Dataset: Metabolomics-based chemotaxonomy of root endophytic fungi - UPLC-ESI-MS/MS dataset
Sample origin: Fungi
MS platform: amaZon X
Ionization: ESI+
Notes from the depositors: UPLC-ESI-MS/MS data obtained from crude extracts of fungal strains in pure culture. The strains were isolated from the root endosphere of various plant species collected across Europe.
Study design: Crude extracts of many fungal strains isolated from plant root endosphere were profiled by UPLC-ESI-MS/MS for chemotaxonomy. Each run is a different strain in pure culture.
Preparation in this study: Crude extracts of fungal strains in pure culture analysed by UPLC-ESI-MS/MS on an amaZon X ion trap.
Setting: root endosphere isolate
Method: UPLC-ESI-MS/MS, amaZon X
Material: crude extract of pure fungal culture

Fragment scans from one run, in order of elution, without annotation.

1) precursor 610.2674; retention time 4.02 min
mz,intensity
608.004,4
593.870,6
592.951,38
591.945,100
575.875,5
574.913,15
574.123,4
573.910,27
564.919,12
563.931,19
561.926,6
556.904,3
556.087,5
551.903,6
550.922,21
550.089,3
549.886,57
548.828,3
547.906,12
546.890,9
545.899,14
536.973,5
535.914,8
534.914,5
533.851,5
528.898,3
522.937,4
521.976,12
509.844,3
508.854,3
503.935,4
499.940,3
482.856,6
469.843,3
403.976,4
214.963,4

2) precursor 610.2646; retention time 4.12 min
mz,intensity
593.207,8
592.927,8
592.050,100
591.210,32
573.957,17
564.902,15
561.652,13
561.116,13
556.960,8
551.858,8
550.709,7
550.161,12
549.854,44
548.803,31
547.930,47
545.902,10
538.960,13
535.909,31
535.053,11
534.210,11
533.835,12
527.928,15
522.037,35
521.855,33
512.897,14
512.053,18
510.804,23
499.733,19
495.178,15
491.803,14
487.865,25
482.880,15
468.022,34
454.053,29
382.865,19
213.865,7

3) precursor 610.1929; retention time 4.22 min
mz,intensity
592.147,31
591.677,13
591.089,41
590.945,48
580.020,17
574.115,35
565.053,25
563.045,3
551.895,13
550.927,17
515.927,14
513.990,22
504.296,38
488.065,20
487.803,47
468.805,100
467.793,4
446.803,25
442.895,12
442.084,25
438.803,22
422.991,62
412.925,5
359.772,53
341.897,40
333.959,32
318.834,20
310.866,39

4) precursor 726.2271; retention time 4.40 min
mz,intensity
718.161,4
709.911,10
708.993,35
707.999,100
695.897,3
692.930,3
691.983,7
691.073,13
690.423,3
689.974,42
689.214,3
684.553,3
673.954,5
672.893,3
671.917,4
667.970,7
666.913,24
665.776,4
665.117,4
663.939,4
657.802,3
652.179,4
650.991,7
649.924,17
649.083,7
648.899,17
647.978,7
647.772,6
635.928,3
634.930,6
631.853,4
631.024,4
629.947,3
614.875,3
613.920,7
536.241,4

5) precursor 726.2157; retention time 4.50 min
mz,intensity
724.428,41
708.037,92
707.802,15
707.067,83
706.241,89
694.553,33
691.093,24
690.899,24
690.115,27
688.991,46
682.022,34
679.021,13
673.243,87
667.866,42
665.027,51
664.804,30
664.342,25
664.146,21
662.897,62
661.991,38
647.029,31
633.020,19
631.772,40
597.958,21
577.303,37
574.991,38
536.991,82
532.114,11
517.991,14
515.835,19
442.991,47
439.991,100
413.865,55
334.084,28
333.021,17
291.960,30

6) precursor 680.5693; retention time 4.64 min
mz,intensity
664.290,32
664.045,74
663.682,20
663.111,24
662.137,29
661.042,100
659.022,15
651.178,19
647.959,29
645.834,13
643.085,36
634.990,17
625.213,16
617.272,19
599.431,15
598.022,19
591.194,13
590.990,17
587.866,26
580.188,24
567.712,19
566.866,37
555.334,12
540.057,13
528.053,44
517.053,12
487.086,29
475.084,63
465.866,37
438.023,32
424.860,19
421.303,31
391.022,13
366.803,28
323.834,17
306.866,16

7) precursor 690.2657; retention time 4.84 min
mz,intensity
673.986,30
672.294,37
671.965,23
671.011,46
658.822,12
657.896,16
656.934,9
656.367,21
656.021,12
653.897,13
649.241,15
647.921,26
641.244,18
640.850,11
639.894,15
633.740,8
630.897,11
627.966,13
588.992,22
542.115,19
535.929,12
517.897,8
517.084,11
490.940,14
470.865,9
427.868,57
426.856,100
403.991,12
385.929,17
383.989,16
357.928,14
347.053,9
333.903,15
326.997,19
307.936,14
254.897,8

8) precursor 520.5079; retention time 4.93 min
mz,intensity
504.042,26
502.116,17
501.937,100
500.998,17
490.831,20
484.055,13
472.772,16
399.015,37
389.026,15
381.117,52
372.897,21
364.978,17
362.964,55
344.941,14
320.959,19
318.861,18
317.953,59
312.959,16
309.053,17
306.979,17
305.994,16
301.022,16
289.944,23
283.920,37
269.007,14
254.897,17
223.244,25
222.991,14
216.914,19
215.007,18
210.971,24
202.913,26
201.917,45
196.180,22
172.956,17
168.897,13

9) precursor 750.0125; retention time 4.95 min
mz,intensity
732.951,3
731.554,2
731.150,4
720.835,2
716.944,4
648.241,2
521.079,27
520.059,100
518.931,6
518.077,4
503.033,8
502.008,21
282.810,2
230.899,4
224.991,2

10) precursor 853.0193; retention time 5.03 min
mz,intensity
709.489,6
708.485,29
707.397,75
706.453,100
560.292,3
400.163,4
399.116,11
398.262,4
398.137,24
380.141,4
366.104,2

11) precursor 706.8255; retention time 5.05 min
mz,intensity
690.314,3
688.242,3
635.522,2
602.279,5
586.387,3
562.273,9
561.253,55
560.264,100
529.897,2
440.022,2
399.117,12
398.130,65
381.153,7
380.106,10
367.102,3

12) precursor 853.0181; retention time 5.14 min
mz,intensity
835.961,2
826.395,3
804.991,2
797.897,2
708.379,19
707.546,7
707.397,53
706.880,2
706.387,100
520.088,4
472.993,4
399.150,17
398.148,24
381.059,2

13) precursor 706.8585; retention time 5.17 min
mz,intensity
690.143,13
689.462,4
689.029,12
688.457,4
687.131,14
677.368,4
675.303,4
661.397,5
656.995,5
647.109,6
638.085,7
602.096,5
575.744,3
575.116,3
564.991,4
562.228,5
561.581,6
561.274,42
560.247,100
544.928,4
533.522,3
507.928,5
402.991,9
400.860,4
399.220,18
398.157,59
384.897,6
379.944,6
366.010,9
358.127,5
351.803,3
341.273,5
289.834,4
273.929,4
258.803,3
208.022,3

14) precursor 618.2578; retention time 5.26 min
mz,intensity
507.058,26
506.048,100
505.121,8
504.128,23
489.063,5
488.074,14
287.055,3
201.954,5

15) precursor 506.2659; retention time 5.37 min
mz,intensity
488.066,53
470.010,11
460.024,23
458.004,12
440.241,8
415.070,8
399.902,7
386.059,8
384.980,28
368.941,10
368.038,33
366.986,100
348.983,52
348.053,9
339.027,18
336.967,8
331.095,19
320.992,28
303.027,10
295.078,9
293.053,9
286.985,7
281.930,7
280.968,10
278.975,9
250.970,12
239.046,7
224.977,11
215.930,9
201.922,45
200.914,7
184.978,11
182.963,11
180.913,7
172.947,17
147.950,22

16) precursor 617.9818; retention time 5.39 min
mz,intensity
600.143,16
599.228,30
598.220,34
586.937,11
580.268,15
562.085,6
541.072,6
540.110,11
533.070,8
532.088,8
531.113,24
530.094,76
518.131,5
512.019,7
507.087,26
506.044,100
504.959,6
504.098,48
486.016,7
463.087,5
446.055,5
432.019,6
428.040,6
422.042,4
418.028,5
416.066,5
408.910,7
397.991,5
393.873,5
393.056,6
370.834,6
366.897,5
291.929,7
260.880,6
241.209,6
201.828,6

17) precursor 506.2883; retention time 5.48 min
mz,intensity
489.080,32
487.999,82
470.996,34
470.111,18
386.671,20
385.046,82
368.143,15
367.931,18
366.996,100
355.004,32
348.951,30
339.042,18
336.775,32
331.874,22
320.947,40
319.016,24
305.022,16
303.028,18
293.885,22
293.110,17
284.015,16
282.985,17
254.911,31
241.053,19
239.054,19
213.016,17
202.951,34
201.891,55
200.985,25
197.050,25
192.928,19
186.897,19
179.945,29
172.887,29
147.928,28
146.945,19

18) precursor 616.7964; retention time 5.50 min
mz,intensity
598.130,2
560.119,3
559.137,8
558.146,20
542.092,3
541.132,18
540.090,31
506.060,5
505.049,31
504.060,100
487.060,2
486.019,4
201.862,3

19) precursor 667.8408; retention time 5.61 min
mz,intensity
650.126,65
649.228,74
648.201,100
647.889,34
639.222,14
635.848,16
635.204,15
633.149,20
632.089,25
630.457,19
630.229,12
609.163,13
608.180,30
595.022,13
594.304,12
594.050,19
592.286,30
591.185,47
590.930,17
590.227,41
582.245,18
580.165,15
578.123,12
569.803,17
569.039,37
558.120,13
546.973,12
535.101,13
497.080,14
439.959,15
415.973,14
403.077,15
391.978,26
373.935,14
307.679,18
248.241,19

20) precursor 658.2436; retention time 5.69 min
mz,intensity
641.213,7
640.992,14
640.231,15
639.980,40
631.020,5
630.006,30
627.961,12
626.972,36
625.962,91
611.898,12
607.956,13
601.907,5
601.013,8
599.956,40
598.914,100
597.946,76
593.881,8
581.927,19
580.904,8
579.932,5
571.914,6
570.973,19
569.869,10
567.918,8
566.932,21
565.902,5
553.890,8
552.940,16
538.880,15
535.906,4
522.971,5
507.809,6
411.731,8
376.797,4
374.780,11
266.876,11

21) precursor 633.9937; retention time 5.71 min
mz,intensity
617.197,43
616.386,13
616.172,70
615.198,45
614.575,9
614.179,54
604.179,7
599.184,10
598.232,12
588.238,5
578.145,5
576.188,8
575.207,5
575.031,6
574.172,5
573.927,5
569.993,5
566.164,6
559.120,9
558.124,35
557.099,53
556.713,5
556.132,100
547.090,8
546.168,11
545.073,5
544.150,7
540.080,5
539.101,5
532.163,8
530.018,5
528.144,8
521.042,6
520.131,10
506.079,4
333.917,5

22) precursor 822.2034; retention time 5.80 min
mz,intensity
505.059,20
504.048,100
486.021,2
319.931,9
318.930,87
250.859,3

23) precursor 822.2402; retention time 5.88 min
mz,intensity
505.053,25
504.080,100
319.893,11
318.962,86
286.911,2
250.948,4

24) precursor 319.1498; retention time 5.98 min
mz,intensity
286.866,9
258.987,4
251.872,2
250.908,44
181.949,10
180.901,100
165.925,8
164.941,48

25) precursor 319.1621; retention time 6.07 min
mz,intensity
291.182,13
286.866,5
276.928,3
251.928,12
250.893,28
221.959,4
181.948,6
180.916,100
166.021,4
164.979,20

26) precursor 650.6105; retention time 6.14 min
mz,intensity
633.208,14
632.224,51
615.188,3
614.228,7
606.167,4
605.212,13
604.222,27
587.316,2
586.214,3
578.141,3
576.170,7
575.132,37
574.159,100
520.136,2

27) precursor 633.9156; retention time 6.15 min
mz,intensity
617.113,5
616.399,5
616.194,34
615.206,77
614.199,37
606.258,15
605.222,52
604.219,100
590.190,3
588.238,7
587.178,4
586.205,6
579.159,5
578.225,8
576.110,7
575.189,6
574.264,4
574.065,7
561.169,3
560.118,8
559.148,4
558.148,6
556.111,3
549.197,5
548.160,15
547.095,8
535.272,3
535.103,4
534.091,17
530.059,5
510.076,8
494.013,4
491.961,3
385.980,4
225.962,4
224.893,4

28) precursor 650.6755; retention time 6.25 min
mz,intensity
634.240,19
633.192,13
632.198,55
631.244,5
630.268,4
616.226,8
615.207,5
614.227,8
606.184,3
605.196,11
604.257,22
592.135,2
587.186,3
586.223,3
578.117,4
576.200,11
575.119,33
574.138,100
566.176,38
563.134,6
560.150,2
548.156,2
546.136,2
538.128,3
534.141,3
510.049,3

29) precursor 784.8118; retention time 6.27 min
mz,intensity
768.381,12
767.371,46
766.403,100
756.398,2
749.398,4
748.405,7
739.353,2
738.432,4
667.377,2
622.266,4

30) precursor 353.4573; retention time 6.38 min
mz,intensity
322.918,5
320.828,22
311.772,4
310.978,5
292.988,3
286.906,20
285.939,18
284.866,79
254.835,3
216.868,29
215.853,6
214.841,100
165.950,4
164.962,48

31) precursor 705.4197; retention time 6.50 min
mz,intensity
353.842,13
352.888,100
284.876,11
214.888,5

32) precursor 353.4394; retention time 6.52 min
mz,intensity
322.852,4
321.834,2
320.846,22
310.830,5
292.915,3
286.878,20
285.855,14
284.880,77
216.840,14
215.859,9
214.881,100
165.945,6
164.978,68

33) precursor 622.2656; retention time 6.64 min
mz,intensity
606.323,8
605.271,27
604.263,100
603.179,9
595.231,8
594.269,13
588.876,6
587.315,7
586.191,16
584.273,8
572.912,7
558.351,6
558.144,6
550.173,10
549.309,9
544.960,6
536.150,6
535.101,7
534.065,14
526.943,7
511.023,9
505.144,14
477.126,9
424.978,7
406.907,11
388.983,13
349.055,6
328.931,14
323.964,16
305.995,18
301.961,8
274.989,6
259.875,6
258.885,12
236.985,6
230.835,14

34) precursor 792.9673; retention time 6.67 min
mz,intensity
775.392,39
774.392,100
765.408,24
764.414,54
757.370,8
756.355,18
749.403,7
748.379,17
747.341,10
746.401,26
744.348,9
721.365,7
720.397,21
694.333,14
693.297,30
676.292,9
675.306,18
665.306,9
623.345,16
622.332,41
604.358,15
595.244,7
592.267,6
578.199,9
577.189,24
574.334,6
559.219,8
556.192,10
494.071,7
476.050,12
472.069,11
407.051,23
394.950,25
379.071,6
376.948,8
279.991,23

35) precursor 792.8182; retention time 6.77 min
mz,intensity
776.387,12
775.399,48
774.426,100
765.434,13
764.443,48
757.414,12
756.397,36
748.307,25
747.444,18
746.359,24
730.368,13
722.335,18
721.315,15
720.338,19
712.384,10
703.373,11
694.360,24
693.391,35
676.302,17
675.300,23
665.321,14
623.350,27
622.303,52
604.356,19
577.098,28
576.240,12
559.135,15
476.001,30
472.041,17
456.045,10
445.889,12
439.852,33
438.908,85
407.002,32
394.955,28
279.985,24

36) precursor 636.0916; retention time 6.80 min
mz,intensity
619.380,8
619.187,26
618.188,100
617.177,38
616.205,84
606.237,3
600.151,8
588.249,8
580.052,3
560.057,3
559.115,7
558.873,3
558.586,3
558.139,22
554.293,3
550.242,3
549.123,3
548.139,13
547.104,5
546.274,3
546.090,5
534.154,3
518.238,2
494.081,2
283.116,2

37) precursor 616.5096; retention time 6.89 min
mz,intensity
600.147,3
599.187,22
598.174,64
597.216,100
596.167,5
588.244,6
580.209,5
559.150,8
558.867,3
558.106,26
552.111,4
546.189,3
541.987,3
541.142,24
540.113,46
531.106,13
530.107,34
529.141,15
513.087,5
512.060,18
495.133,4
494.094,5
475.989,3
468.142,3
452.036,4
427.924,3
423.983,6
410.005,4
395.985,3
382.016,5
312.019,6
294.020,4
239.950,3
225.974,12
224.992,3
223.969,5

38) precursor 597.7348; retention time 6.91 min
mz,intensity
582.186,32
580.194,38
564.124,21
540.143,16
530.050,26
529.029,24
528.009,17
509.991,14
480.097,33
479.062,100
464.041,35
461.994,13
461.087,29
451.069,25
450.063,31
446.031,16
436.038,15
433.998,14
422.988,13
411.981,22
410.965,46
409.941,59
409.063,32
407.993,14
397.995,23
397.012,13
391.955,18
388.043,15
386.993,15
382.953,12
379.980,23
377.922,12
361.994,15
359.029,15
347.018,13
339.984,20

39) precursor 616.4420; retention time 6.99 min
mz,intensity
600.192,21
599.159,20
598.187,61
597.187,100
596.186,16
588.194,16
587.187,62
586.212,50
582.180,5
581.141,6
580.107,6
578.227,5
570.172,4
562.142,4
560.325,7
558.159,22
556.144,4
548.091,12
541.166,22
540.126,34
532.110,26
531.120,80
530.101,21
529.095,13
528.040,4
517.036,8
516.060,7
512.072,7
510.119,5
494.001,4
465.055,4
438.037,4
312.018,4
294.018,5
263.968,10
225.988,5

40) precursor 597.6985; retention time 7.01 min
mz,intensity
582.245,100
581.260,18
580.153,18
578.126,18
569.136,12
565.032,12
564.183,79
546.199,21
542.060,17
531.053,13
529.030,18
523.139,17
500.996,19
494.941,11
480.135,14
479.018,33
450.066,33
411.953,12
410.995,24
409.956,42
408.966,17
393.910,15
392.972,13
391.901,29
381.031,14
379.836,11
378.911,12
375.032,11
366.991,12
361.960,28
346.016,17
341.981,11
339.994,16
327.979,20
318.865,16
312.937,11
